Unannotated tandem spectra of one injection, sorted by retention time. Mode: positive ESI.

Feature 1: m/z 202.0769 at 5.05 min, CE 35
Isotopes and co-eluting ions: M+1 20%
          MZ    intensity
-------------------------
      53.959           28
      55.969           34
     106.080           31
     168.985           28
     202.077          999

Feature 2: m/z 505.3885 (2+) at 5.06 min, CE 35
          MZ    intensity
-------------------------
     133.085          790
     153.407          106
     173.462          999
     177.111          329
     199.125          123
     221.137          183
     329.456          110
     362.222          195
     378.303          108
     559.382          109
     568.033          109
     707.796          133
     808.234          115
     986.864          117

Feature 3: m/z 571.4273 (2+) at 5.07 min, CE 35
          MZ    intensity
-------------------------
     133.085          455
     173.459          999
     177.111          222
     192.761           66
     229.156           67
     237.068           71
     259.642           70
     284.681           67
     301.059           80
     397.242           72
     428.261           83
     492.369           68
     686.818           70
     811.102           68

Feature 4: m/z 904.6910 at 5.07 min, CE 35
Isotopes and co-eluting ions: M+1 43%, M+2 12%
          MZ    intensity
-------------------------
      94.067          324
      96.056          383
      96.941          337
     101.893          401
     110.083          399
     133.085          999
     176.798          563
     554.047          850
     645.175          763

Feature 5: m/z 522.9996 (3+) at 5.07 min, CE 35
          MZ    intensity
-------------------------
     133.085          999
     173.457          533
     173.464          317
     177.111          576
     187.828          260
     263.281          347
     276.020          290
     288.258          291
     305.593          309
     705.080          279
     776.323          282
    1084.759          322
    1101.231          323
    1493.421          351

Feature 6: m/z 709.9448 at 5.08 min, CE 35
          MZ    intensity
-------------------------
      87.044          371
      89.060          999
     121.973          166
     133.081          306
     133.086          954
     150.078          189
     155.099          221
     177.112          299
     221.139          290
     496.273          306
     608.398          284

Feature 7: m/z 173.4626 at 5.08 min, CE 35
          MZ    intensity
-------------------------
      53.989          999
     105.031          870
     153.096          807

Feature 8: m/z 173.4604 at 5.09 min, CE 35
          MZ    intensity
-------------------------
      50.944          778
      92.979          883
     141.880          999
     155.117          960

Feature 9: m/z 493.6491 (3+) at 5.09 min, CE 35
          MZ    intensity
-------------------------
     133.085          202
     136.075           79
     170.407           68
     173.460          999
     177.111          161
     199.124           82
     221.137           75
     262.968           83
     262.983           76
     310.710           72
     397.377           85
     489.803           86
     533.240           75
     722.754           82

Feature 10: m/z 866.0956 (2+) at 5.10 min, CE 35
          MZ    intensity
-------------------------
     147.344          516
     147.352          560
     147.362          738
     147.371          440
     173.463          999
     237.490          433
     240.804          407
     251.060          368
     291.343          389
     338.276          412
     447.650          443
     702.665          516
     811.497          467
    1188.862          465

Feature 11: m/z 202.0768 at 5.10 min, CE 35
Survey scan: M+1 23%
          MZ    intensity
-------------------------
      56.417           30
      67.711           30
      75.707           30
      80.119           34
      96.482           27
      97.810           30
     128.467           30
     149.490           33
     151.688           31
     173.454           80
     173.463          293
     199.947           27
     202.077          999

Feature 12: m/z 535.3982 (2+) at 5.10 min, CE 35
          MZ    intensity
-------------------------
     133.085          397
     173.460          999
     176.425          130
     177.111          196
     208.930          109
     245.523          132
     280.487          126
     483.888          114
     586.938          112
     776.571          120
     865.500          130
     945.214          137
     959.697          124
    1029.719          127

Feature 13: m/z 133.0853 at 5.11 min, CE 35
          MZ    intensity
-------------------------
      64.218          999
      65.137          899
      78.403          922
      79.433          933
      86.560          886
     112.087          841

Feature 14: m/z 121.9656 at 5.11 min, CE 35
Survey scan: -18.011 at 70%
          MZ    intensity
-------------------------
      94.065          999
     100.015          945
     113.124          995

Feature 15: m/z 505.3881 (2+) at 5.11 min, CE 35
          MZ    intensity
-------------------------
     133.085          999
     173.463          997
     177.111          427
     199.124          257
     221.138          410
     235.060          162
     265.163          190
     290.032          134
     327.201          130
     362.222          441
     362.722          168
     503.306          151
     637.930          137
     937.184          154

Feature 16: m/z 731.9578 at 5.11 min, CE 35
          MZ    intensity
-------------------------
      87.044          336
      89.060          999
      96.993          117
     121.110          114
     133.086          673
     134.090          123
     177.112          337
     221.139          197
     249.862          110
     275.060          116
     389.880          131

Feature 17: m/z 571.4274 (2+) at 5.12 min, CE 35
          MZ    intensity
-------------------------
     133.085          442
     173.459          999
     177.111          234
     243.306           68
     262.299           62
     295.871           70
     304.053           71
     419.281           79
     428.760           77
     506.250           77
     529.598           72
    1030.588           74
    1039.593           76
    1042.803           86

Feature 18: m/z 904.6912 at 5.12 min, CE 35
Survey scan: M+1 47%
          MZ    intensity
-------------------------
     104.871          274
     133.085          999
     166.826          517
     215.803          489
     276.732          603
     354.191          551
     539.712          537
     888.660          792

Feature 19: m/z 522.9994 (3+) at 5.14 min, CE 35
          MZ    intensity
-------------------------
     133.085          999
     147.331          299
     147.339          300
     147.349          353
     147.358          465
     147.366          381
     147.374          331
     173.457          271
     173.463          359
     177.111          684
     199.125          466
     284.841          275
     425.054          281
     646.063          279

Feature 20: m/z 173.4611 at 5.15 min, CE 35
          MZ    intensity
-------------------------
      66.023          701
      81.876          903
      96.922          999
     154.188          895

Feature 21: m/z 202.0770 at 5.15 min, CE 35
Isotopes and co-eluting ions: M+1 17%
          MZ    intensity
-------------------------
      54.926           32
      59.024           31
     108.954           30
     140.945           28
     202.077          999

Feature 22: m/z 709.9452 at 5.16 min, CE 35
          MZ    intensity
-------------------------
      87.044          203
      87.908          113
      89.060          999
     110.845          125
     133.086          616
     177.112          244
     354.163          107
     415.734          107
     495.165          141
     496.270          192
     546.426          130
     547.042          112
     552.334          141
     664.458          184

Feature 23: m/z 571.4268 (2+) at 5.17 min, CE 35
          MZ    intensity
-------------------------
     133.085          999
     173.462          780
     177.111          345
     199.125          239
     221.137          205
     257.929          144
     300.345          193
     472.886          151
     519.109          159
     563.414          325
     632.157          156
     698.045          187
     784.956          179
    1135.610          236

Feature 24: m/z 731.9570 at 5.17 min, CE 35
          MZ    intensity
-------------------------
      87.044          315
      89.060          999
     102.898          148
     133.086          777
     165.006          146
     174.084          187
     177.112          451
     221.139          198
     362.809          156
     710.468          147

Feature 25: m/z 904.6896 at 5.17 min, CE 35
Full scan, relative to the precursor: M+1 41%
          MZ    intensity
-------------------------
     106.928          290
     106.949          302
     108.133          258
     133.085          999
     137.062          442
     148.071          327
     153.820          388
     167.897          385
     179.208          381
     196.231          369
     258.276          446
     357.359          557
     370.008          495
     756.161          510

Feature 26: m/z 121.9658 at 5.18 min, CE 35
          MZ    intensity
-------------------------
      54.928          629
      80.049          808
      94.064          999
     103.074          755

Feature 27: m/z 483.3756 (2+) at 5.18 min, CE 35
          MZ    intensity
-------------------------
     133.085          999
     147.343          451
     147.351          388
     147.362          560
     147.371          484
     173.460          656
     177.111          526
     191.923          325
     221.138          345
     242.581          378
     274.266          315
     503.304          383
     838.502          361
     948.591          348

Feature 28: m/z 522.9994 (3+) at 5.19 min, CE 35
          MZ    intensity
-------------------------
     133.085          999
     147.336          240
     147.354          395
     147.362          399
     147.371          250
     173.463          416
     177.111          759
     221.137          637
     424.197          260
     545.390          247
     650.891          238
     656.899          250
     828.950          237
    1176.108          345

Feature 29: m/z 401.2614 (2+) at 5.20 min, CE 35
          MZ    intensity
-------------------------
      89.059          221
     133.085          170
     173.457          999
     173.466          428
     174.780          160
     177.111          166
     201.095          151
     213.812          152
     219.793          157
     281.944          174
     330.228          179
     389.993          159
     422.725          177
     509.790          209

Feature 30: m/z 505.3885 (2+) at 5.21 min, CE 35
          MZ    intensity
-------------------------
     133.085          999
     173.456          721
     173.467          437
     177.111          729
     206.894          205
     221.138          660
     257.104          198
     291.293          231
     362.222          302
     402.777          188
     503.303          270
     635.385          198
     932.143          231
     992.751          245

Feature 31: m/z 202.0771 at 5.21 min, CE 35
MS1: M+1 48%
          MZ    intensity
-------------------------
      64.952           26
      74.024           25
     202.077          999

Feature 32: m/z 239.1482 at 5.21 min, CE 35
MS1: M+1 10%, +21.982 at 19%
          MZ    intensity
-------------------------
      58.911           35
      66.921           32
      70.065          999
     112.086          202

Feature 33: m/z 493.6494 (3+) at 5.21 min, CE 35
          MZ    intensity
-------------------------
     133.085          999
     147.357          513
     147.366          360
     147.376          271
     147.386          280
     173.461          512
     177.111          578
     199.123          280
     236.700          256
     291.145          250
     551.126          283
     790.218          301
     892.872          252
     989.794          356

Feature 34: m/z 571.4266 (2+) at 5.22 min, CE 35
          MZ    intensity
-------------------------
     133.085          505
     134.089           67
     173.459          999
     176.718           65
     177.111          195
     209.399           77
     217.120           74
     217.618           71
     219.617           71
     221.137          141
     226.628           64
     379.546           97
     563.416          115
     727.847           86

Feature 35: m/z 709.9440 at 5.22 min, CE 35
          MZ    intensity
-------------------------
      86.097          110
      87.044          298
      89.060          999
     112.077          117
     133.086          691
     167.053          158
     177.112          316
     251.793          139
     278.948          125
     373.819          134
     452.955          129
     489.932          126
     608.395          144
     664.456          241

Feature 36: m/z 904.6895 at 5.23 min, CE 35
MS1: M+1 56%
          MZ    intensity
-------------------------
      94.990          543
     133.085          779
     135.078          653
     173.861          807
     181.103          787
     244.858          882
     250.305          841
     321.057          966
     360.936          999
     417.666          929
     440.164          887

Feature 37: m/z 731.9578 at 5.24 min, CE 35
          MZ    intensity
-------------------------
      87.044          314
      89.060          999
     133.086          776
     177.112          174
     221.139          307
     304.716          164
     336.048          175
     542.022          192
     550.034          157

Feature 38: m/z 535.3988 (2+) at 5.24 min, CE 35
          MZ    intensity
-------------------------
     114.270           56
     128.464           72
     133.085          403
     173.458          999
     177.111           94
     181.658           95
     259.110          115
     373.304          104
     471.794          113
     569.161          105

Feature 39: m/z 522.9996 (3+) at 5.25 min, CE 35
          MZ    intensity
-------------------------
     133.085          631
     173.456          959
     173.466          999
     177.111          328
     221.137          360
     232.732          225
     236.989          216
     395.431          225
     455.908          223
     458.661          231
     460.434          210
     474.643          264
     621.962          225
     889.075          220

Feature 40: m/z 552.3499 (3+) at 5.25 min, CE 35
          MZ    intensity
-------------------------
     147.342          413
     147.350          603
     147.358          723
     147.367          474
     147.376          540
     147.384          373
     173.459          611
     177.111          911
     281.772          361
     316.040          374
     367.016          459
     387.926          375
     416.086          365
     535.454          999

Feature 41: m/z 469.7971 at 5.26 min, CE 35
          MZ    intensity
-------------------------
      87.044          293
      89.059          999
     133.085          391
     138.828          269
     177.111          361
     443.412          329

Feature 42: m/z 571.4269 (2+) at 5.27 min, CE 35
          MZ    intensity
-------------------------
     117.090          147
     133.085          828
     173.463          999
     177.111          399
     228.806          126
     230.152          163
     308.121          130
     341.341          129
     423.705          131
     471.785          136
     504.309          144
     562.557          134
     636.856          140
     905.692          252

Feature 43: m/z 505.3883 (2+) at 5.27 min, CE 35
          MZ    intensity
-------------------------
     133.085          999
     173.455          717
     173.465          954
     177.111          526
     199.125          211
     213.755          168
     221.138          220
     348.548          174
     362.221          457
     368.276          163
     577.159          175
     725.862          174
     799.645          173
     877.549          164

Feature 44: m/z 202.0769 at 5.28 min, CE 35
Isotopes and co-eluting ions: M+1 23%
          MZ    intensity
-------------------------
     101.093           32
     102.090           35
     121.918           32
     202.077          999

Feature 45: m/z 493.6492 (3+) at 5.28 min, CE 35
          MZ    intensity
-------------------------
     133.085          999
     136.055          197
     139.709          182
     141.675          190
     169.401          226
     173.463          328
     177.112          366
     318.790          273
     427.252          276
     439.815          276
     459.039          259
     680.848          259
    1339.973          339

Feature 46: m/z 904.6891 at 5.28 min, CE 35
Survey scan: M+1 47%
          MZ    intensity
-------------------------
     114.970          292
     132.931          282
     133.085          794
     150.894          342
     188.029          394
     410.667          390
     720.651          427
     821.646          499
     822.631          506
     888.669          999

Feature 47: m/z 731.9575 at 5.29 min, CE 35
          MZ    intensity
-------------------------
      87.044          265
      89.060          999
      90.063          166
     130.023          125
     133.086          776
     165.947          123
     177.112          280
     221.139          141
     241.228          143
     300.296          137
     436.987          140
     513.708          174
     693.269          148

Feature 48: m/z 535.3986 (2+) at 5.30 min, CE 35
          MZ    intensity
-------------------------
     133.085          420
     172.931          174
     173.456          999
     173.465          697
     173.842          224
     177.111          192
     217.210          203
     264.735          207
     266.981          175
     274.695          184
     336.169          178
     351.988          217
     448.944          192
     726.873          232

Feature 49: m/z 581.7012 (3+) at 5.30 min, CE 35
          MZ    intensity
-------------------------
     152.080           90
     163.964           89
     173.459          999
     177.111          188
     185.411           93
     221.137          102
     222.103           83
     225.017           83
     232.781           85
     316.655          103
     398.384          106
     495.256          119
     537.533          133

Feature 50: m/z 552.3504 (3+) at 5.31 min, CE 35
          MZ    intensity
-------------------------
     166.751          136
     173.454          303
     173.464          999
     177.112          270
     221.137          205
     243.150          123
     263.347          129
     270.652          123
     283.175          141
     535.454          389
     688.584          162
     805.963          142
     971.794          143
    1245.370          141

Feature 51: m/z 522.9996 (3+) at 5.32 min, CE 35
          MZ    intensity
-------------------------
     133.085          465
     173.448          128
     173.455          309
     173.463          999
     194.622          132
     199.124          235
     221.137          153
     252.471          139
     357.653          121
     410.848          137
     590.627          120
     827.086          141
     828.506          140
    1343.440          129

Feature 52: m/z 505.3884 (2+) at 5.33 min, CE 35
          MZ    intensity
-------------------------
     133.085          896
     151.132          143
     163.717          149
     173.457          999
     173.466          647
     177.111          393
     196.556          159
     199.124          347
     221.137          340
     362.220          393
     414.336          191
     426.055          217
     503.304          195
     547.332          272

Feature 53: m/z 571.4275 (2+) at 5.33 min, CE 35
          MZ    intensity
-------------------------
     133.085          840
     134.088          127
     173.463          999
     177.112          418
     199.865          128
     221.137          279
     354.569          158
     428.760          210
     546.789          132
     563.914          187
     654.402          129
     768.468          134
     797.662          135
    1132.572          130

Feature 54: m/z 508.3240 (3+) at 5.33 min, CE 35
          MZ    intensity
-------------------------
     133.085          426
     151.768           89
     173.462          999
     177.111          148
     194.014          105
     199.124           82
     221.137          247
     225.159           97
     259.174           96
     393.479          110
     484.481          104
     491.429          552
     963.164          127
    1021.906           96

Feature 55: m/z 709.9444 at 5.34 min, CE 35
          MZ    intensity
-------------------------
      87.044          175
      89.060          999
     133.086          522
     177.112          234
     198.908          139
     199.125          186
     363.039          125
     403.455          127
     496.270          184
     585.499          130
     608.400          126
     624.060          134
     664.462          238
     673.655          133

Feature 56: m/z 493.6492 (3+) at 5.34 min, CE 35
          MZ    intensity
-------------------------
     133.085          361
     173.461          999
     177.111          153
     180.659           81
     231.926           88
     249.562           83
     263.774           83
     271.046           93
     331.567           82
     387.741           86
     576.322           84
     689.882           79
     923.257           80
    1428.111           97

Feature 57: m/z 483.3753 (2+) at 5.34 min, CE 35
          MZ    intensity
-------------------------
     133.085          999
     147.333          336
     147.343          321
     147.352          464
     147.361          579
     147.371          333
     173.456          357
     173.463          604
     177.111          318
     283.174          560
     402.030          327
     459.280          310
     463.676          309
     677.908          317

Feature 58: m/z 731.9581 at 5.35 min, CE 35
          MZ    intensity
-------------------------
      87.044          356
      89.060          999
     105.071          125
     121.943          114
     133.086          534
     137.908          119
     174.837          114
     177.113          305
     199.125          146
     273.941          112
     277.281          119
     293.156          114
     311.319          124
     451.317          139

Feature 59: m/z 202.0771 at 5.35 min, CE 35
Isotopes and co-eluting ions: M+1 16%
          MZ    intensity
-------------------------
      53.896           24
     157.076           35
     168.156           26
     174.087           31
     202.077          999

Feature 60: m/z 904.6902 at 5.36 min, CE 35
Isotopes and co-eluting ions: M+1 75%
          MZ    intensity
-------------------------
     115.013          437
     120.874          547
     133.085          999
     206.992          715
     329.191          810
     463.531          860
     500.980          875
     559.046          882
     666.611          881
     799.001          794
     817.628          842

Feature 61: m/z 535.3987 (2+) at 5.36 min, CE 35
          MZ    intensity
-------------------------
     115.763          202
     133.085          701
     134.089          253
     139.378          213
     173.462          999
     177.111          345
     202.339          266
     221.138          288
     229.757          258
     291.664          269
     324.865          281
     343.570          290
     427.333          315
     600.818          307

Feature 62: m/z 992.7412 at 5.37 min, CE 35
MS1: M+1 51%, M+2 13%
          MZ    intensity
-------------------------
     100.049          498
     112.110          491
     115.093          520
     133.085          999
     184.032          851
     208.060          718
     259.299          773
     279.050          824

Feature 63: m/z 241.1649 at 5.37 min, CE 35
          MZ    intensity
-------------------------
      70.065          999
     112.086          359
     181.853          132
     224.843          125

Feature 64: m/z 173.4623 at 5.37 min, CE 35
          MZ    intensity
-------------------------
      53.407          147
      55.308          133
      56.832          144
      62.615          169
      75.731          142
      80.612          150
     115.697          158
     128.707          168
     141.838          140
     151.401          182
     173.466          999

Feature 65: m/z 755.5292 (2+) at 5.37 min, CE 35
          MZ    intensity
-------------------------
     133.085          437
     149.616          108
     151.445           88
     173.457          999
     173.467          440
     177.111          182
     205.209           89
     207.960          131
     208.274           91
     209.866           91
     248.303          123
     299.097          111
     419.197          117
     747.507          128

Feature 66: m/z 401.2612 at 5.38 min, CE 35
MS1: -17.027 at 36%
          MZ    intensity
-------------------------
      64.934          300
      80.033          374
      89.059          999
     133.086          364
     207.224          315
     347.070          373

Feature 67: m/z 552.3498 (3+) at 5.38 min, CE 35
          MZ    intensity
-------------------------
     147.339          306
     147.349          500
     147.358          509
     147.366          354
     147.376          363
     173.460          616
     177.111          739
     221.138          323
     234.680          253
     332.438          263
     403.194          254
     535.455          999
     568.165          308
    1512.946          291

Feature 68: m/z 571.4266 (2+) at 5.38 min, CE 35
          MZ    intensity
-------------------------
     117.091          142
     133.085          840
     173.462          999
     177.111          432
     199.125          151
     221.138          303
     249.112          124
     358.058          142
     381.001          132
     428.761          210
     563.416          228
     635.386          130
     763.903          133
     792.330          141

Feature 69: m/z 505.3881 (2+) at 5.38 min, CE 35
          MZ    intensity
-------------------------
     133.085          999
     173.457          815
     173.466          531
     177.111          488
     199.124          358
     202.415          148
     221.138          271
     341.341          258
     362.221          514
     547.328          259
     591.359          151
     609.017          149
     649.518          151
     801.588          173

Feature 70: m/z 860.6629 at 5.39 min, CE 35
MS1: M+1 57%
          MZ    intensity
-------------------------
     102.907          485
     108.149          476
     110.009          581
     129.136          532
     133.085          868
     148.066          624
     439.257          955
     462.446          842
     553.051          878
     789.224          999

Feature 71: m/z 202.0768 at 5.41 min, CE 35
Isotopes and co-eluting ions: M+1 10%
          MZ    intensity
-------------------------
     139.125           28
     151.994           33
     168.948           33
     199.831           29
     202.077          999

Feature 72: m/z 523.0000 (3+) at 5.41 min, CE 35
          MZ    intensity
-------------------------
     133.085          401
     173.459          999
     177.111          143
     199.125           72
     216.928           61
     221.137          233
     283.174           73
     376.335           65
    1100.074           87
    1175.446           68
    1276.252           76
    1447.396           80
    1545.848           64
    1563.571           85

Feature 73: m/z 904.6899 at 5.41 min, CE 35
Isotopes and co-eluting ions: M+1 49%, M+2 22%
          MZ    intensity
-------------------------
     117.092          529
     133.085          660
     158.907          655
     190.988          712
     271.764          726
     281.146          796
     431.990          838
     678.672          999

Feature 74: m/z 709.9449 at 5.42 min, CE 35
          MZ    intensity
-------------------------
      87.044          357
      89.060          999
     133.086          672
     148.164          137
     155.099          127
     177.113          337
     204.228          122
     247.308          120
     306.311          145
     383.145          132
     411.830          135
     496.271          289
     608.393          143
     664.460          361

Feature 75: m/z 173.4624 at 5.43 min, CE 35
          MZ    intensity
-------------------------
      54.896          114
      58.590           98
      59.722          127
      67.701          104
      69.329           98
      89.468          106
      97.061           99
     111.039          109
     159.580          120
     171.440          117
     173.464          999

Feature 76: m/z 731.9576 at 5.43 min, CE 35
          MZ    intensity
-------------------------
      87.044          378
      89.060          999
     117.091          146
     130.905          131
     133.086          764
     165.979          144
     177.113          423
     186.123          135
     255.276          138
     259.132          134
     280.194          144
     293.096          138

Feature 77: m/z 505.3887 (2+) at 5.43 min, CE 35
          MZ    intensity
-------------------------
     129.649           84
     133.085          485
     173.459          999
     174.349           92
     177.111          300
     199.125          108
     202.200           86
     221.138          114
     295.659          102
     298.211          110
     362.222          201
     402.543           99
     495.165          115
     503.306          111

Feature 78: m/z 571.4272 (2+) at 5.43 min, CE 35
          MZ    intensity
-------------------------
     117.090          150
     133.085          849
     134.088          159
     149.477          130
     173.457          999
     173.466          432
     177.111          335
     221.137          349
     222.880          139
     434.917          148
     448.714          148
     483.089          165
     558.293          157
     728.062          209

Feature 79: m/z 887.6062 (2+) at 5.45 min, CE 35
          MZ    intensity
-------------------------
     163.089          122
     173.463          999
     204.513          146
     302.440          132
     318.768          154
     340.300          120
     449.552          127
     455.776          120
     671.914          126
     824.626          132

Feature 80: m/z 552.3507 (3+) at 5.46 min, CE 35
          MZ    intensity
-------------------------
     173.460          999
     177.111          207
     221.137          203
     337.354           97
     400.459           92
     405.456           90
     458.672           90
     535.455          370
     698.583           94
     744.498           92
    1134.568           98
    1316.805          100
    1409.316           93
    1637.145           90

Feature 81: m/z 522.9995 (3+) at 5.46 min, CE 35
          MZ    intensity
-------------------------
     133.085          772
     173.455          322
     173.464          999
     177.111          391
     199.124          190
     221.137          497
     360.401          210
     459.292          203
     459.324          177
     746.755          201
     967.982          194
    1087.699          188
    1128.482          180
    1427.468          220

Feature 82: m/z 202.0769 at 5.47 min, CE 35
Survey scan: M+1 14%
          MZ    intensity
-------------------------
      84.080           26
     129.869           30
     202.077          999

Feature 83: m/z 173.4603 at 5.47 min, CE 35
          MZ    intensity
-------------------------
      50.322          259
      55.120          239
      59.379          261
      63.133          254
      64.358          237
      66.291          264
      73.839          235
      76.676          260
      94.632          250
      97.628          252
     106.654          250
     121.915          278
     137.784          262
     173.457          999

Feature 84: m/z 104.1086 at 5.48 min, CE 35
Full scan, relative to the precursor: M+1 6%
          MZ    intensity
-------------------------
      58.065          185
      59.073           32
      60.080          520
     104.106          999

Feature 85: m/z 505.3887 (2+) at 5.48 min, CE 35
          MZ    intensity
-------------------------
     117.090          142
     133.085          999
     173.457          804
     173.466          331
     177.111          339
     221.137          406
     329.142          162
     362.221          493
     370.735          155
     399.516          151
     459.280          160
     552.855          174
     684.746          162
     786.605          166

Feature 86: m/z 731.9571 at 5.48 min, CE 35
          MZ    intensity
-------------------------
      87.044          368
      88.061          127
      89.060          999
     105.095          163
     133.086          848
     175.065          158
     248.170          176
     448.225          160
     508.164          157
     516.480          184
     567.497          158

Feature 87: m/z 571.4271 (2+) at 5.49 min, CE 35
          MZ    intensity
-------------------------
     133.085          914
     134.088          156
     173.458          999
     173.467          218
     177.111          362
     221.138          219
     278.468          141
     341.341          197
     363.054          175
     428.763          276
     437.277          210
     949.715          200
    1054.826          151
    1139.036          157

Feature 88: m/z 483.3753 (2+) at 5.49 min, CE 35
          MZ    intensity
-------------------------
     133.085          533
     173.459          999
     177.111          206
     187.211          116
     249.961          117
     283.174          240
     340.209          134
     380.347          129
     406.753          132
     621.972          118
     628.881          139
     630.444          121
     698.580          131
     839.218          136

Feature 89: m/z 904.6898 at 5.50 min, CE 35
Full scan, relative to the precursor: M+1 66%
          MZ    intensity
-------------------------
      98.877          279
     133.085          999
     169.085          404
     222.798          384
     260.934          406
     339.174          463
     346.672          456
     389.086          454
     493.721          523
     644.134          549
     888.661          953

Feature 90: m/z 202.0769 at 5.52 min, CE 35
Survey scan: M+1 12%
          MZ    intensity
-------------------------
      62.030           34
      77.068           32
      79.982           32
     127.838           28
     134.920           30
     198.002           38
     202.077          999

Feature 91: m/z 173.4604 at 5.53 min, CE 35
          MZ    intensity
-------------------------
      60.041          963
      66.020          999
      73.960          911
     122.916          871

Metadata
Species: Homo sapiens
MS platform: Obitrap ID-X Tribrid
Time: 219 days post-mortem
Method: HILIC, positive ESI, metabolomics
Clinical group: deceased body donor
Material: tibial bone
Decomposition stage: Skeletonised
Dataset: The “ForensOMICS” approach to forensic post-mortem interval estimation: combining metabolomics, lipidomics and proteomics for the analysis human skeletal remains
